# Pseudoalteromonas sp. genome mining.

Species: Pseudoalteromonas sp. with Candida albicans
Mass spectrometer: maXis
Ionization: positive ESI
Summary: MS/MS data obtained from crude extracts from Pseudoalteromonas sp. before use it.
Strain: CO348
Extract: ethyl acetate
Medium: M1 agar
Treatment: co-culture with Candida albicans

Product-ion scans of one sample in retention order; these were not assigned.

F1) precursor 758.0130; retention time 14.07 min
# peak_mz | I(rel)
758.019 | 1.000
756.488 | 0.081
755.611 | 0.026
755.547 | 0.021
716.984 | 0.023
711.983 | 0.021
692.509 | 0.049
691.502 | 0.058
687.358 | 0.027
655.454 | 0.023
569.486 | 0.023
473.326 | 0.025
380.241 | 0.044
329.121 | 0.033
200.124 | 0.024
197.079 | 0.022
173.103 | 0.043
144.125 | 0.032

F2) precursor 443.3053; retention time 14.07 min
# peak_mz | I(rel)
441.218 | 0.944
313.032 | 1.000
304.187 | 0.787
292.192 | 0.776
284.082 | 0.787
247.112 | 0.753
232.180 | 0.865
174.062 | 0.776
131.010 | 0.977

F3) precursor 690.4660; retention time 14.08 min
# peak_mz | I(rel)
690.470 | 1.000
687.521 | 0.064
687.454 | 0.038
686.697 | 0.033
675.758 | 0.031
673.524 | 0.027
545.371 | 0.037
469.318 | 0.033
422.907 | 0.036
359.223 | 0.028
336.231 | 0.031
291.119 | 0.027
251.028 | 0.030
220.945 | 0.029
195.783 | 0.045
186.997 | 0.046
157.132 | 0.039
137.110 | 0.037

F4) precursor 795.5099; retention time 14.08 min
# peak_mz | I(rel)
795.517 | 1.000
793.599 | 0.085
793.493 | 0.362
792.550 | 0.084
792.058 | 0.072
787.534 | 0.070
768.544 | 0.059
758.520 | 0.069
758.019 | 0.111
757.508 | 0.099
731.554 | 0.064
691.514 | 0.078
663.704 | 0.061
584.369 | 0.060
537.330 | 0.080
295.198 | 0.078
220.099 | 0.059
132.102 | 0.058

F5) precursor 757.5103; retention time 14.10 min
# peak_mz | I(rel)
757.520 | 1.000
755.534 | 0.031
755.130 | 0.020
745.295 | 0.017
741.485 | 0.020
740.749 | 0.018
727.471 | 0.022
712.497 | 0.018
691.513 | 0.066
489.268 | 0.019
465.303 | 0.021
313.109 | 0.029
218.918 | 0.019
186.123 | 0.017
175.131 | 0.017
129.086 | 0.019
117.086 | 0.018
97.073 | 0.018

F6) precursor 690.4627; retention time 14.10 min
# peak_mz | I(rel)
690.473 | 1.000
688.777 | 0.031
688.694 | 0.014
688.490 | 0.026
688.119 | 0.017
687.949 | 0.015
686.438 | 0.019
675.210 | 0.015
651.681 | 0.013
555.227 | 0.014
463.304 | 0.013
437.789 | 0.014
429.276 | 0.022
299.316 | 0.013
235.160 | 0.015
226.949 | 0.026
186.132 | 0.017
157.119 | 0.028

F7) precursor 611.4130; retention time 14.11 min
# peak_mz | I(rel)
609.404 | 0.750
609.035 | 0.949
608.909 | 1.000
593.342 | 0.515
591.379 | 0.876
586.054 | 0.647
545.331 | 0.721
535.439 | 0.574
399.322 | 0.544
389.308 | 0.507
368.998 | 0.610
322.236 | 0.522
311.224 | 0.544
289.223 | 0.537
256.950 | 0.625
255.102 | 0.551
254.251 | 0.625
148.935 | 0.507

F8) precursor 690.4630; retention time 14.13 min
# peak_mz | I(rel)
690.473 | 1.000
688.775 | 0.013
688.421 | 0.015
687.481 | 0.018
687.440 | 0.028
686.192 | 0.011
674.915 | 0.011
674.704 | 0.016
489.344 | 0.019
487.330 | 0.011
380.240 | 0.013
352.899 | 0.011
282.930 | 0.011
226.945 | 0.010
216.923 | 0.027
215.158 | 0.011
177.118 | 0.011
157.124 | 0.015

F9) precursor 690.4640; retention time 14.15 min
# peak_mz | I(rel)
690.473 | 1.000
688.948 | 0.011
688.770 | 0.021
688.444 | 0.015
687.575 | 0.011
687.447 | 0.025
686.481 | 0.010
674.941 | 0.013
652.704 | 0.009
649.374 | 0.009
555.245 | 0.010
430.290 | 0.011
352.894 | 0.026
294.934 | 0.010
226.949 | 0.043
216.914 | 0.013
215.161 | 0.011
99.078 | 0.011

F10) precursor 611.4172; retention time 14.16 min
# peak_mz | I(rel)
611.424 | 1.000
609.385 | 0.018
609.178 | 0.016
608.899 | 0.020
597.644 | 0.013
596.144 | 0.015
594.323 | 0.014
586.732 | 0.019
545.005 | 0.019
477.047 | 0.013
452.302 | 0.013
410.267 | 0.013
289.030 | 0.013
286.906 | 0.014
226.945 | 0.016
216.923 | 0.019
214.139 | 0.013
166.081 | 0.013

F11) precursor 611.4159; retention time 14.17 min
# peak_mz | I(rel)
611.424 | 1.000
609.750 | 0.013
608.752 | 0.013
596.479 | 0.009
408.055 | 0.011
331.158 | 0.010
304.958 | 0.009
292.203 | 0.010
273.164 | 0.010
268.976 | 0.013
266.972 | 0.010
226.951 | 0.034
216.917 | 0.026
200.962 | 0.013
196.166 | 0.013
158.962 | 0.021
135.074 | 0.010
115.072 | 0.010

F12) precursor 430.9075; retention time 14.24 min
# peak_mz | I(rel)
429.292 | 0.057
428.422 | 0.051
428.311 | 0.064
428.290 | 0.058
387.198 | 0.056
383.233 | 0.099
326.212 | 0.047
312.296 | 0.040
311.289 | 0.041
299.165 | 0.100
298.165 | 0.045
271.175 | 0.034
227.956 | 0.033
226.949 | 0.710
186.119 | 0.037
182.127 | 0.038
169.105 | 0.045
158.962 | 1.000
